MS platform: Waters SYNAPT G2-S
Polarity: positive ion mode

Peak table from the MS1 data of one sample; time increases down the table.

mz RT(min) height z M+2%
250.8998 3.90 6.3e2 - -
181.9328 3.90 5.9e2 - -
180.0881 3.95 5.7e3 - -
515.2587 3.95 1.2e3 - -
214.9170 3.95 9.2e2 - -
689.3337 3.95 6.9e2 - -
152.0706 4.01 3.7e3 - -
354.1839 4.01 3.5e3 - -
173.0797 4.01 2.6e3 - -
579.2794 4.01 1.8e3 - -
167.9171 4.01 1.5e3 - -
110.0605 4.01 1.1e3 - -
493.2602 4.01 7.9e2 - -
306.6573 4.01 7.6e2 - -
220.9342 4.01 7.1e2 - -
421.0830 4.10 2.9e3 - -
543.0361 4.10 2.2e3 - -
251.1370 4.10 1.6e3 - -
475.2652 4.10 1.3e3 - -
635.1375 4.10 1.2e3 - -
479.2569 4.10 1.2e3 - -
326.0523 4.10 8.0e2 - -
317.8519 4.10 6.4e2 - -
230.0955 4.16 7.4e3 - -
422.1324 4.16 6.3e3 - -
578.9539 4.16 3.0e3 - -
434.7160 4.16 1.9e3 2 -
285.8799 4.16 6.0e2 - -
520.2690 4.16 5.8e2 - -
147.0769 4.16 5.6e2 - -
138.9641 4.16 5.2e2 - -
579.2858 4.24 5.3e3 - -
520.9311 4.24 3.9e3 3 -
434.4662 4.24 2.1e3 - -
211.1438 4.24 1.6e3 - -
592.3200 4.24 7.8e2 - -
218.9284 4.24 5.4e2 - -
543.5365 4.30 3.4e3 - -
245.0588 4.30 2.9e3 - -
382.7281 4.30 1.9e3 - -
363.1995 4.30 1.6e3 - -
531.2716 4.30 1.1e3 - -
393.7196 4.30 8.0e2 - -
273.1182 4.30 6.6e2 - -
357.2145 4.30 5.3e2 - -
243.0436 4.38 7.1e3 - -
441.1025 4.38 1.2e3 - -
530.7670 4.38 8.8e2 - -
130.0652 4.44 7.7e3 - -
830.1231 4.44 7.6e3 - -
824.1083 4.44 7.6e3 1 -
115.0546 4.44 6.9e3 - -
839.0721 4.44 6.6e3 1 -
117.0576 4.44 6.6e3 - -
160.0757 4.44 5.8e3 - -
207.1122 4.44 5.2e3 - -
846.0886 4.44 2.7e3 1 -
434.2209 4.44 1.8e3 - -
647.1234 4.44 1.3e3 - -
439.5163 4.44 1.3e3 - -
842.0799 4.44 1.3e3 - -
538.7824 4.44 1.2e3 - -
447.0009 4.44 1.1e3 - -
166.0859 4.44 8.7e2 - -
477.0461 4.50 2.6e3 - -
812.6126 4.50 1.1e3 2 -
730.1133 4.58 5.9e3 - -
294.5910 4.58 5.8e3 - -
724.0964 4.58 5.3e3 - -
739.0595 4.58 5.3e3 - -
287.0408 4.58 3.1e3 - -
420.0397 4.58 2.7e3 2 -
315.1086 4.58 2.4e3 - -
572.3002 4.58 5.8e2 - -
461.0815 4.64 4.3e3 1 -
539.2754 4.64 2.4e3 - -
831.1244 4.64 2.3e3 - -
608.3062 4.64 2.2e3 - -
572.7661 4.64 1.9e3 - -
431.5291 4.64 1.4e3 - -
493.0189 4.64 1.2e3 - -
502.2668 4.64 9.1e2 - -
572.9845 4.64 6.8e2 - -
528.8205 4.73 7.6e3 - -
593.3064 4.73 7.6e3 - -
457.1097 4.73 6.8e3 1 -
479.0917 4.73 4.2e3 - -
412.5571 4.73 2.4e3 - -
827.3874 4.73 2.4e3 - -
805.4051 4.73 2.1e3 - -
637.3278 4.73 1.5e3 - -
439.0126 4.73 1.4e3 - -
243.0869 4.73 8.8e2 - -
653.3235 4.73 8.3e2 - -
235.0593 4.79 1.2e3 - -
633.3155 4.79 9.9e2 - -
488.2548 4.79 9.9e2 - -
495.0597 4.79 9.0e2 - -
545.2856 4.79 8.6e2 - -
383.2074 4.87 6.0e3 - -
